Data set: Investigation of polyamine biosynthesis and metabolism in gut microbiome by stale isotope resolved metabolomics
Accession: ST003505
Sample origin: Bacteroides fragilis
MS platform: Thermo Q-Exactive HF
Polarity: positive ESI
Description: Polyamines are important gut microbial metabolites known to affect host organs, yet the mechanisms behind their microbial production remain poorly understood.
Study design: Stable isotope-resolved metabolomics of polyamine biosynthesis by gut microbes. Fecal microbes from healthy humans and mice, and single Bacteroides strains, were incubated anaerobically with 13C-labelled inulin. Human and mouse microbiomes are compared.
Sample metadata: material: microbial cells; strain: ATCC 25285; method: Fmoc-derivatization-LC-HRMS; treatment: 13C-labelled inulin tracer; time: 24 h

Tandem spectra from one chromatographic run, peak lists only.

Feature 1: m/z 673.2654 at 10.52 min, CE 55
vs (> 70 %):
179.0858
s (30–70 %):
178.0779
w (≤ 10 %):
114.0666 180.0891

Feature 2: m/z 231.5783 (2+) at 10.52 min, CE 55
vs (> 70 %):
179.0859
s (30–70 %):
178.0779 215.0493
m (10–30 %):
180.0892
w (≤ 10 %):
56.9656 105.0704 144.0810 161.0961 188.0385 206.0491 216.0530 217.0651 235.0753 261.0548

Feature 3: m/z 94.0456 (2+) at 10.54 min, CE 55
vs (> 70 %):
67.0549 71.0298 148.9689
s (30–70 %):
71.0460 74.3177 77.0392 82.5377 91.0548 105.0452 121.9579 130.9583
m (10–30 %):
68.1905 71.1604 104.0507 126.5689 135.3874 154.4780 176.4781

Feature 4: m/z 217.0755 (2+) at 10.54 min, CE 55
vs (> 70 %):
179.0859
s (30–70 %):
56.9656 178.0779
m (10–30 %):
138.9947 180.0892
w (≤ 10 %):
105.0340 141.9950 142.0653 158.0491 160.0646 170.0490 188.0596

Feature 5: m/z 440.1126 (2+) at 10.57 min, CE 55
vs (> 70 %):
179.0859
s (30–70 %):
178.0779
m (10–30 %):
180.0891
w (≤ 10 %):
102.0918 144.0812 173.0011 283.2634

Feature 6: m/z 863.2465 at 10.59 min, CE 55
vs (> 70 %):
179.0858 272.0918
s (30–70 %):
178.0779 211.0756 229.0861
m (10–30 %):
226.0863 228.1023 254.0815 290.1025 295.1082
w (≤ 10 %):
180.0893 224.0706 230.0450 246.1127 252.1018 283.1444 284.1287 298.0709

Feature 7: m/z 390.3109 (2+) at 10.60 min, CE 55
vs (> 70 %):
130.0865
s (30–70 %):
73.0292 81.0706 84.0814 102.0919 123.1172 178.0779 179.0860 311.2946
m (10–30 %):
57.0708 95.0861 193.9698 211.9801 312.2982 368.3531
w (≤ 10 %):
67.0551 149.0234 165.9749

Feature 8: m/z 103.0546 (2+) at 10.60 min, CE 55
vs (> 70 %):
62.9299 103.0547
s (30–70 %):
95.0497
m (10–30 %):
97.0081 121.9664 204.3124
w (≤ 10 %):
53.0394 58.0659 65.1254 70.6323 73.5441 74.0608 74.0971 75.3589 76.7393 78.9977 105.0451 120.0243

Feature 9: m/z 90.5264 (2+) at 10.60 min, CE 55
vs (> 70 %):
113.9641
s (30–70 %):
87.0047 115.9645 131.9747
m (10–30 %):
56.9658 65.0395 72.9379 88.0049 116.9723 117.9599
w (≤ 10 %):
58.6373 68.3529 71.2153 76.5158 96.0100 97.0100 98.5127 154.9910

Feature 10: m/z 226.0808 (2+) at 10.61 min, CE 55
vs (> 70 %):
179.0860
s (30–70 %):
57.0707 67.0550 69.0707 81.0705 95.0860 140.0468 178.0778
m (10–30 %):
55.0550 71.0499 71.0863 83.0861 84.9602 109.1015 180.0896 197.1539 202.8771 241.0160

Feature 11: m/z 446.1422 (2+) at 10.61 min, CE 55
vs (> 70 %):
179.0858
s (30–70 %):
178.0779
m (10–30 %):
180.0889
w (≤ 10 %):
105.0340 205.3034 226.0864 228.1017 272.0918 295.1446 304.8730

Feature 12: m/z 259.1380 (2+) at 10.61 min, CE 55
vs (> 70 %):
167.0732
s (30–70 %):
117.0700 131.0856 179.0859 183.0919 185.1076 211.1229 272.9962
m (10–30 %):
57.0707 69.0706 118.0733 129.0184 131.0015 144.0810 149.0121 178.0776 277.0273 291.0059

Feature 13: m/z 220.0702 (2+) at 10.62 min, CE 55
vs (> 70 %):
179.0859 192.0334
s (30–70 %):
178.0779
m (10–30 %):
180.0891 210.0440
w (≤ 10 %):
79.0549 93.0705 107.0860 121.1016 174.0249 174.0614 183.0334 193.0370 194.0490 201.0436 203.1434 204.5421 212.0595

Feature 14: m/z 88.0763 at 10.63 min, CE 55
vs (> 70 %):
88.0763
w (≤ 10 %):
70.0659 71.0826

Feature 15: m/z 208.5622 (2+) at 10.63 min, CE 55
vs (> 70 %):
179.0860 181.0650
s (30–70 %):
178.0779
m (10–30 %):
56.9657 153.0701 172.0283 180.0890 190.0388
w (≤ 10 %):
95.0860 107.0496 117.9601 144.0333 152.0624 154.0178 160.0821 165.0701 195.0443 213.0551

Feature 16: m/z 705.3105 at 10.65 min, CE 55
vs (> 70 %):
179.0858
s (30–70 %):
178.0779
m (10–30 %):
86.0606
w (≤ 10 %):
72.0818 84.0818 88.0224 127.0874 155.1187 173.0751 180.0893

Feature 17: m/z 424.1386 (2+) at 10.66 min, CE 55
vs (> 70 %):
179.0859
s (30–70 %):
102.0919 178.0779 284.2667
m (10–30 %):
84.0814 103.0952 180.0890 283.2632 341.3248
w (≤ 10 %):
68.1145 81.0706 95.0861 109.1017 228.1568 230.1347 285.2694

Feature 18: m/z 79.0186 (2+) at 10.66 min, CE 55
vs (> 70 %):
79.0219 95.0497
s (30–70 %):
57.6085 65.7677 68.3185 68.3856 71.2124 71.2990 72.9380 76.5159 80.7543 115.3520 141.8306 156.2745
m (10–30 %):
68.2473 68.4746 74.1594 131.1086

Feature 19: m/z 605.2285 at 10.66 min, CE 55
vs (> 70 %):
179.0859
s (30–70 %):
178.0779
m (10–30 %):
180.0892
w (≤ 10 %):
74.0244 191.0857

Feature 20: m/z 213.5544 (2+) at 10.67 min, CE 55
vs (> 70 %):
178.0780 179.0863 222.0440
s (30–70 %):
56.9657
m (10–30 %):
84.9603 171.0807 180.0892 202.6713 204.0335 304.8632
w (≤ 10 %):
55.0551 81.0706 83.0864 87.0270 95.0861 111.0082 240.0546 245.0608

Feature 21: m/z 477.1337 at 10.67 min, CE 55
vs (> 70 %):
178.0780 179.0859
s (30–70 %):
255.0655
w (≤ 10 %):
137.0235 180.0892 181.0650 199.0756 227.0704

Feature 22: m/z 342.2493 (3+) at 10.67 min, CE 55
vs (> 70 %):
120.0579 179.0860
s (30–70 %):
81.0706 84.0815 102.0919 123.1171 145.0499 165.0700 178.0780 202.1077 283.2640 284.2651
m (10–30 %):
93.0374 95.0862 103.0952 313.1001 314.1096 315.1169

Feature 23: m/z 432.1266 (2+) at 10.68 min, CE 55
vs (> 70 %):
179.0858
s (30–70 %):
178.0779
m (10–30 %):
180.0891 228.1019 272.0917
w (≤ 10 %):
119.0860 211.0755 226.0867 246.1124 295.1448

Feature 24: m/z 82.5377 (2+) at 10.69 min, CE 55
vs (> 70 %):
56.9656
s (30–70 %):
56.0503
m (10–30 %):
55.0551 67.5106 71.0298 76.5159 79.0186 100.0248
w (≤ 10 %):
58.5055 65.6178 65.6335 65.6409 65.6812 70.9673 71.0904 74.1027 80.0583 92.1682

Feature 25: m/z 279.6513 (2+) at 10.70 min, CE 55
vs (> 70 %):
149.0234
s (30–70 %):
67.0550 81.0706 95.0860 149.0125
m (10–30 %):
55.0551 56.9656 57.0707 69.0707 71.0863 79.0548 93.0704 107.0860 109.1017 121.1016 131.0019 167.0232 179.0861

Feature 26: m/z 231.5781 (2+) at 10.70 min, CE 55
vs (> 70 %):
179.0858
s (30–70 %):
178.0779 215.0492
m (10–30 %):
180.0892
w (≤ 10 %):
56.9656 105.0701 144.0809 185.0716 206.0488 216.0526 217.0648

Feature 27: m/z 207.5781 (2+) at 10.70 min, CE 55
vs (> 70 %):
179.0858
s (30–70 %):
178.0779 190.0388
m (10–30 %):
56.9656 115.9644 180.0890
w (≤ 10 %):
67.0550 81.0705 89.0603 95.0861 107.0495 116.9721 126.0230 144.0334 172.0284 192.0543 203.8974 213.0544

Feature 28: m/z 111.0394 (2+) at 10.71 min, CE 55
vs (> 70 %):
70.0659 88.0050 115.9646 206.7538
s (30–70 %):
55.2240 60.7875 65.6577 68.3501 69.0455 69.0707 70.9427 87.0048 96.5315 97.0103 113.9640 133.9755
m (10–30 %):
55.9787 78.9951

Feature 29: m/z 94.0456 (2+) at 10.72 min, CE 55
vs (> 70 %):
67.0551 71.0299 148.9691
s (30–70 %):
53.0395 80.0351 91.0020 91.0549 105.0451 121.9577 130.9584
m (10–30 %):
53.9446 68.2327 71.0595 74.2074 80.7426 85.5904 106.0273 140.6654

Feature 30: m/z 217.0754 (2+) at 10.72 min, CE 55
vs (> 70 %):
179.0859
s (30–70 %):
56.9656 178.0779
m (10–30 %):
180.0892
w (≤ 10 %):
105.0339 138.9948 141.9950 158.0493 160.0646 170.0489 188.0597

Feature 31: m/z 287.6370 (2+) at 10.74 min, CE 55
vs (> 70 %):
178.0778 179.0859
s (30–70 %):
204.8411
m (10–30 %):
57.0707 88.0763 102.0555 164.9845 166.9855 180.0889 212.2375 230.2482 251.4742 257.2681 268.3135 273.0439 304.8692
w (≤ 10 %):
70.9870 80.3533

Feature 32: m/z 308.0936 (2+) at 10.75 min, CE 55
vs (> 70 %):
178.0779 179.0859
m (10–30 %):
56.9655 180.0888 215.0341 233.0448
w (≤ 10 %):
57.0706 67.0550 77.1792 81.0704 105.0702 147.9918 164.9845 169.0288 172.0281 190.0389 206.0041 304.8698

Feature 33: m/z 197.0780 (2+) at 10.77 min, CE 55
vs (> 70 %):
153.0701
s (30–70 %):
56.9656 152.0621
m (10–30 %):
95.0859 141.0699 146.0488 169.0648 178.0781 179.0862
w (≤ 10 %):
55.0550 57.0706 67.0550 81.0705 128.0384 140.1151 154.0731 173.6171 206.8899

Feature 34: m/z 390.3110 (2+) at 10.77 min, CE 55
vs (> 70 %):
130.0865
s (30–70 %):
73.0292 81.0706 102.0919 123.1171 179.0860 311.2945
m (10–30 %):
57.0708 84.0814 149.0235 178.0779 312.2978 368.3519
w (≤ 10 %):
58.0659 67.0550 95.0861 193.9696 203.7594

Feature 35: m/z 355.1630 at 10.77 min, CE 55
vs (> 70 %):
179.0857
s (30–70 %):
178.0779
m (10–30 %):
70.0659
w (≤ 10 %):
55.0550 57.0707 69.0706 81.0706 95.0861 116.0708 180.0890 202.8960

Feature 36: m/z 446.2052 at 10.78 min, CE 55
vs (> 70 %):
178.0779 179.0860
m (10–30 %):
180.0889 224.1373 304.8824
w (≤ 10 %):
56.9658 69.0707 81.0705 96.9595 99.0275 165.0700 167.7945 177.9823 227.0043 250.1169 304.8613 342.8062

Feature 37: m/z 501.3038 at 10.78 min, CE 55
vs (> 70 %):
178.0780 179.0859
m (10–30 %):
56.9656 165.0702 304.8608 304.8827
w (≤ 10 %):
62.9075 180.0889 235.0778 397.6867

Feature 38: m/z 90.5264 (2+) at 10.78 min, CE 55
vs (> 70 %):
113.9641
m (10–30 %):
72.9379 87.0048 97.0101 115.9645 116.9723 131.9744
w (≤ 10 %):
56.9656 65.0394 65.7220 74.1952 88.0050 96.0097 98.5126 108.9586 117.9600 133.9747 154.9908

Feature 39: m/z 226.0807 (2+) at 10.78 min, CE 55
vs (> 70 %):
57.0707 179.0861
s (30–70 %):
55.0552 67.0551 71.0863 81.0706 95.0861 178.0781 180.0893
m (10–30 %):
56.9657 69.0707 71.0499 83.0862 84.9605 109.1016 134.0964 165.0702 241.0159

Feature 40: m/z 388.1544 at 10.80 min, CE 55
vs (> 70 %):
178.0778 179.0861
m (10–30 %):
120.0810 180.0888 272.0915
w (≤ 10 %):
56.9656 57.0706 99.9752 103.9824 118.9184 150.9943 162.8598 181.9606 205.8194 211.0741 295.1074 301.0075

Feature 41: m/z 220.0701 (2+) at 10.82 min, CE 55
vs (> 70 %):
179.0858 192.0333
s (30–70 %):
178.0779 210.0439
m (10–30 %):
180.0889 194.0490 203.1432
w (≤ 10 %):
56.9656 93.0704 107.0860 173.0830 174.0247 183.0332 193.0368 202.2499 212.0593 233.0598 304.8768

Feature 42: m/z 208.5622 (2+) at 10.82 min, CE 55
vs (> 70 %):
179.0859
s (30–70 %):
178.0779 181.0649
m (10–30 %):
56.9656 153.0701 180.0890 192.0544
w (≤ 10 %):
107.0495 117.9599 126.0229 144.0334 146.0490 152.0623 172.0283 190.0389 193.1227 194.0732 210.0648

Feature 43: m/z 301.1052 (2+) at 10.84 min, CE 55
vs (> 70 %):
178.0780 179.0860
m (10–30 %):
158.0491 180.0892 201.0550 219.0653
w (≤ 10 %):
56.9657 57.0707 71.0863 81.0706 84.0814 95.0861 140.0388 149.0124 157.0653 160.0285 176.0598 224.0709

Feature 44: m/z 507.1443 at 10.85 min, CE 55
vs (> 70 %):
178.0779 179.0858
m (10–30 %):
242.0576 270.0524 285.0760
w (≤ 10 %):
180.0891 197.0598 225.0551 229.0867

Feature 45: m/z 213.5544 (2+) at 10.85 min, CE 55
vs (> 70 %):
178.0779 179.0862
s (30–70 %):
56.9656 222.0441
m (10–30 %):
55.0551 57.0708 69.0706 84.9605 180.0892 204.0335 245.0605
w (≤ 10 %):
70.9217 83.0863 88.0764 111.0082 144.0110 223.0478 240.0542

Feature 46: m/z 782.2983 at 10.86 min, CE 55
vs (> 70 %):
179.0859
s (30–70 %):
178.0779
m (10–30 %):
249.1691 279.1791 304.8704 471.2363
w (≤ 10 %):
71.0046 74.0638 97.0801 102.0921 116.1209 180.0890 275.1478 402.2161 466.1770 583.9766 594.9774 709.5029

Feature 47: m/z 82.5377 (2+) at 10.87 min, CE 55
vs (> 70 %):
56.9656
m (10–30 %):
55.0551 56.0504 67.5108 71.0299 76.5159 79.0187 100.0249
w (≤ 10 %):
58.5054 60.9585 65.7795 67.0426 71.2719 72.0287 75.7190 80.0352 82.5379 88.0237

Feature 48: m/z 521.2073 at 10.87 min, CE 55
vs (> 70 %):
95.0497
s (30–70 %):
179.0861
m (10–30 %):
178.0780
w (≤ 10 %):
180.0893 202.0839 304.8806

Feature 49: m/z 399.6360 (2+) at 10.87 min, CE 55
vs (> 70 %):
179.0859
s (30–70 %):
178.0780
m (10–30 %):
180.0892 272.0919
w (≤ 10 %):
211.0753 226.0863 228.1019 229.0864 254.0823 290.1024 295.1091

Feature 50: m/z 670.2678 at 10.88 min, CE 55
vs (> 70 %):
178.0780 179.0862 304.8703
m (10–30 %):
180.0893
w (≤ 10 %):
52.0602 55.8954 89.1209 276.1439 297.7395 372.6796 391.4020 592.0419

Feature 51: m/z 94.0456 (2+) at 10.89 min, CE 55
vs (> 70 %):
67.0549 71.0298 91.0548
s (30–70 %):
53.0394 82.5376 105.0452 148.9689
m (10–30 %):
59.1576 65.7025 68.3910 68.4194 71.0434 71.5303 74.1738 74.1763 80.0351 84.4993 137.8401

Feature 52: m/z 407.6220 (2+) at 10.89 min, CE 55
vs (> 70 %):
179.0859
s (30–70 %):
178.0779
m (10–30 %):
165.0701 180.0893
w (≤ 10 %):
56.9657 166.0784 203.0706 205.3214 229.0498 239.0151 247.0610 255.0108 268.9901 271.0052 287.0007 304.8625 304.8812

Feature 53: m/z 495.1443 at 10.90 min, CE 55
vs (> 70 %):
178.0779 179.0858
w (≤ 10 %):
123.0443 180.0892

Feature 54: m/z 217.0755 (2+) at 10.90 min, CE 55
vs (> 70 %):
179.0859
s (30–70 %):
56.9656 178.0780
m (10–30 %):
138.9946 180.0893
w (≤ 10 %):
81.0704 91.0547 105.0339 119.0859 133.1012 158.0490 160.0648 170.0489 188.0596 304.8806

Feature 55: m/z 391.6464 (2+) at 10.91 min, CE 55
vs (> 70 %):
179.0860
s (30–70 %):
149.0236 178.0779
m (10–30 %):
130.0866 241.0536 273.0445
w (≤ 10 %):
56.9656 73.0292 81.0706 84.0815 102.0919 123.1171 180.0895 189.0439 255.0328 271.0637 311.2948 323.1573

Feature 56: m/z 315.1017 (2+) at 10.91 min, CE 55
vs (> 70 %):
179.0860
s (30–70 %):
178.0780
m (10–30 %):
56.9657 180.0892 229.0499 247.0606
w (≤ 10 %):
57.0708 81.0707 83.9764 106.0869 185.0602 186.0441 203.0708 204.0547

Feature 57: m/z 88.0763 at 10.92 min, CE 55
vs (> 70 %):
88.0763
w (≤ 10 %):
56.0504 70.0659

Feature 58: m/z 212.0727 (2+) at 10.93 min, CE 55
vs (> 70 %):
179.0858
s (30–70 %):
178.0779
m (10–30 %):
56.9656 167.0381 178.0542 180.0891
w (≤ 10 %):
55.0551 69.0706 149.0276 169.0174 176.0383 187.0277 196.0646

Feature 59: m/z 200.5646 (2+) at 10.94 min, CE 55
vs (> 70 %):
178.0780 179.0862
s (30–70 %):
131.9745 175.0805 304.8712
m (10–30 %):
56.9656 91.0549 105.0704 115.9798 149.9851 165.0002 166.0753 180.0894 184.0860 192.0336
w (≤ 10 %):
177.5831 180.9951 186.5892

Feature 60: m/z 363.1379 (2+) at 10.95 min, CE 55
vs (> 70 %):
178.0778 179.0858
m (10–30 %):
167.0380 178.0540 180.0891 273.0433
w (≤ 10 %):
56.9656 149.0276 176.0389 185.0491 192.0341 196.0645 241.0536 255.0335 344.1330
